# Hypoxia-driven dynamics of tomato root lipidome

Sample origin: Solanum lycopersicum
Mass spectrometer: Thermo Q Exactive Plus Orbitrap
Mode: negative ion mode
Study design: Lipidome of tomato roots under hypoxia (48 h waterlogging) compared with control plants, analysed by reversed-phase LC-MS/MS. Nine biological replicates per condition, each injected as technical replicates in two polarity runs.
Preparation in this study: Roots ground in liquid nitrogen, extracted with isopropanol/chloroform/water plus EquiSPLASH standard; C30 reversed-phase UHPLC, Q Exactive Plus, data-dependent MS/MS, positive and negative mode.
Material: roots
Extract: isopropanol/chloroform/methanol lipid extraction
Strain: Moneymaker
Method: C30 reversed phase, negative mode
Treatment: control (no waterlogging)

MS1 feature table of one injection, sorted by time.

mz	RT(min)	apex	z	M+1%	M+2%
814.4333	13.44	1.3e5	-	-	-
146.9222	13.44	9.2e4	-	-	-
598.5049	13.44	7.4e4	-	-	-
807.5297	13.45	1.2e5	1	49	17
146.9224	13.46	1.0e5	-	-	-
145.0494	13.47	2.9e5	-	-	-
117.9349	13.47	2.3e5	-	-	-
134.8933	13.47	1.6e5	-	-	-
219.1748	13.47	8.1e4	-	-	-
863.4372	13.47	8.8e4	-	-	-
854.5919	13.49	1.1e5	1	61	16
116.9196	13.50	3.4e5	-	-	-
220.8769	13.51	1.0e5	-	-	-
718.5198	13.53	7.8e4	-	-	-
815.4355	13.54	8.1e4	-	-	-
173.0809	13.55	5.4e5	1	8	-
117.0179	13.55	5.1e5	-	-	-
717.5171	13.55	4.6e5	-	-	-
159.0651	13.55	3.7e5	1	7	-
128.0340	13.55	1.9e5	-	-	-
121.0281	13.55	1.5e5	-	-	-
137.0231	13.55	1.5e5	-	-	-
145.0858	13.55	1.4e5	-	-	-
103.0386	13.55	1.3e5	-	-	-
131.0700	13.55	1.3e5	-	-	-
129.0180	13.55	1.1e5	-	-	-
185.0810	13.55	9.1e4	-	-	-
129.0544	13.55	9.0e4	-	-	-
157.0495	13.55	8.3e4	-	-	-
339.1811	13.55	8.2e4	-	-	-
117.0543	13.55	7.7e4	-	-	-
201.1124	13.55	7.7e4	-	-	-
143.0337	13.55	7.2e4	-	-	-
116.0339	13.58	8.4e4	-	-	-
165.0398	13.59	1.1e5	-	-	-
313.0785	13.59	7.9e4	1	19	17
116.9196	13.60	2.5e5	-	-	-
239.0594	13.60	7.9e4	-	-	-
773.5338	13.62	1.2e5	-	-	-
112.9800	13.64	7.8e4	-	-	-
113.9874	13.65	2.7e5	-	-	-
112.9448	13.65	7.8e4	-	-	-
116.9197	13.67	2.0e5	-	-	-
146.9224	13.67	1.3e5	-	-	-
747.5182	13.68	4.9e5	1	44	13
113.0227	13.68	1.1e5	-	-	-
819.5852	13.70	1.7e5	-	-	-
113.0235	13.72	9.2e4	-	-	-
113.0223	13.73	7.3e4	-	-	-
116.9196	13.74	2.0e5	-	-	-
113.9874	13.76	2.5e5	-	-	-
112.9461	13.76	6.9e4	-	-	-
113.0231	13.77	1.0e5	-	-	-
774.5372	13.77	6.3e4	1	28	-
828.5759	13.77	5.1e5	1	48	14
861.5496	13.79	4.1e5	1	53	15
112.9802	13.79	8.6e4	-	-	-
112.9807	13.79	7.7e4	-	-	-
975.6256	13.80	2.0e5	1	62	21
248.9602	13.80	1.0e5	-	-	-
800.5447	13.82	2.5e5	1	48	-
112.9799	13.82	7.8e4	-	-	-
116.9196	13.83	3.1e5	-	-	-
134.8933	13.83	1.6e5	-	-	-
117.9349	13.85	2.8e5	-	-	-
116.9194	13.86	4.6e5	-	-	-
113.9875	13.86	3.5e5	-	-	-
133.9222	13.86	1.8e5	-	-	-
987.6260	13.86	1.0e5	1	53	-
117.9349	13.90	3.4e5	-	-	-
113.9248	13.90	2.0e5	-	-	-
146.9224	13.90	1.2e5	-	-	-
112.9802	13.90	1.2e5	-	-	-
158.9896	13.90	6.8e4	-	-	-
134.8933	13.91	2.2e5	-	-	-
112.9447	13.93	1.1e5	-	-	-
849.5496	13.93	2.5e5	1	56	-
117.9349	13.94	2.6e5	-	-	-
134.8933	13.95	1.9e5	-	-	-
113.0234	13.96	1.4e5	-	-	-
146.9222	13.96	1.1e5	-	-	-
113.9248	13.98	2.0e5	-	-	-
708.5457	13.98	1.0e5	-	-	-
112.9801	13.99	1.4e5	-	-	-
158.9896	13.99	8.9e4	-	-	-
837.5733	13.99	1.3e5	1	61	-
112.9874	14.00	1.1e5	-	-	-
766.5391	14.02	3.5e5	1	46	14
133.9223	14.04	2.2e5	-	-	-
112.9803	14.04	1.5e5	-	-	-
786.5290	14.05	5.3e5	1	40	13
145.9224	14.05	5.2e5	-	-	-
117.9349	14.05	4.0e5	-	-	-
685.4813	14.05	3.5e5	1	39	11
149.9357	14.05	3.4e5	-	-	-
226.9780	14.05	2.7e5	1	6	-
113.0229	14.05	1.8e5	-	-	-
112.9443	14.05	1.0e5	-	-	-
113.9875	14.06	4.8e5	-	-	-
113.9248	14.06	2.6e5	-	-	-
142.9277	14.06	1.9e5	-	-	-
117.9176	14.06	1.7e5	-	-	-
200.8581	14.06	9.0e4	-	-	-
112.9803	14.07	1.4e5	-	-	-
112.9803	14.07	1.2e5	-	-	-
130.9277	14.09	1.0e5	-	-	-
258.9006	14.10	2.4e5	-	-	-
112.9456	14.11	1.4e5	-	-	-
113.0232	14.13	1.7e5	-	-	-
113.9248	14.15	1.9e5	-	-	-
113.0222	14.16	9.8e4	-	-	-
116.9196	14.21	3.6e5	-	-	-
113.0236	14.21	1.1e5	-	-	-
158.9896	14.22	7.4e4	-	-	-
145.0494	14.23	3.1e5	-	-	-
112.9449	14.23	1.1e5	-	-	-
103.0385	14.25	8.4e4	-	-	-
136.8903	14.26	7.8e4	-	-	-
134.8933	14.28	2.5e5	-	-	-
146.9222	14.29	1.2e5	-	-	-
113.9248	14.31	1.8e5	-	-	-
954.6591	14.32	1.2e5	1	64	21
567.3819	14.32	1.8e5	1	37	31
112.9803	14.32	1.1e5	-	-	-
742.5302	14.32	9.1e4	1	28	-
703.5107	14.32	7.7e4	-	-	-
773.5337	14.33	1.4e5	1	48	15
778.5601	14.34	9.5e4	1	52	-
741.5269	14.35	3.8e5	-	-	-
702.5079	14.35	2.0e5	-	-	-
766.5392	14.35	8.7e4	1	55	16
100.9245	14.39	1.4e5	1	8	-
113.9248	14.40	2.4e5	-	-	-
142.9277	14.40	2.0e5	-	-	-
112.9801	14.40	1.7e5	-	-	-
117.9176	14.40	1.5e5	-	-	-
582.5100	14.40	7.9e4	1	31	-
754.5391	14.42	5.1e5	1	48	11
113.9875	14.42	5.1e5	-	-	-
103.0386	14.42	1.1e5	-	-	-
145.0858	14.42	8.0e4	-	-	-
761.5337	14.43	2.0e5	1	49	15
112.9447	14.44	1.3e5	-	-	-
158.9896	14.44	9.3e4	-	-	-
113.0227	14.45	1.8e5	-	-	-
523.3557	14.45	6.7e4	-	-	-
411.3842	14.47	2.7e5	1	27	-
867.5449	14.47	9.7e4	1	47	19
602.3466	14.49	7.7e4	-	-	-
112.9803	14.50	1.6e5	-	-	-
113.9874	14.51	4.7e5	-	-	-
112.9462	14.51	1.4e5	-	-	-
146.9223	14.51	1.1e5	-	-	-
158.9897	14.51	8.3e4	-	-	-
248.9602	14.52	2.2e5	1	6	-
842.5914	14.52	2.1e5	1	54	-
601.3431	14.52	1.9e5	-	-	-
603.3399	14.53	1.3e5	1	43	16
806.5824	14.54	3.2e5	1	22	5
963.6259	14.60	3.0e5	1	62	-
112.9805	14.63	1.6e5	-	-	-
825.5734	14.64	1.9e5	1	50	15
113.9248	14.65	2.0e5	-	-	-
112.9455	14.65	1.4e5	-	-	-
117.9349	14.66	3.7e5	-	-	-
117.9176	14.66	1.6e5	-	-	-
587.4680	14.66	1.1e5	1	45	-
863.5652	14.66	6.9e4	1	61	20
145.9224	14.68	5.3e5	-	-	-
112.9802	14.69	1.5e5	-	-	-
271.0159	14.70	6.3e4	-	-	-
113.0238	14.71	1.3e5	-	-	-
547.3614	14.75	4.6e5	1	37	7
100.9244	14.75	1.4e5	-	-	-
145.0494	14.76	3.5e5	-	-	-
113.9248	14.76	2.8e5	-	-	-
131.0337	14.76	2.0e5	-	-	-
113.0227	14.76	1.8e5	-	-	-
158.9896	14.77	9.1e4	-	-	-
149.9357	14.79	3.6e5	-	-	-
221.8782	14.79	7.9e4	-	-	-
147.9200	14.79	7.7e4	-	-	-
800.5442	14.79	6.6e4	1	43	-
593.3513	14.80	1.1e5	1	43	-
435.3750	14.80	9.4e4	-	-	-
112.9448	14.82	1.5e5	-	-	-
989.6417	14.82	1.4e5	1	56	19
113.9874	14.82	5.1e5	-	-	-
142.9277	14.82	3.1e5	-	-	-
112.9807	14.85	1.4e5	-	-	-
101.9322	14.86	2.1e5	-	-	-
219.8780	14.86	1.2e5	-	-	-
134.9205	14.86	9.2e4	-	-	-
156.9799	14.87	5.3e5	-	-	-
133.9223	14.87	3.3e5	-	-	-
100.9244	14.87	1.8e5	-	-	-
146.9265	14.87	9.3e4	-	-	-
210.9158	14.87	7.6e4	-	-	-
690.5076	14.87	7.0e4	1	51	-
102.9304	14.87	6.9e4	-	-	-
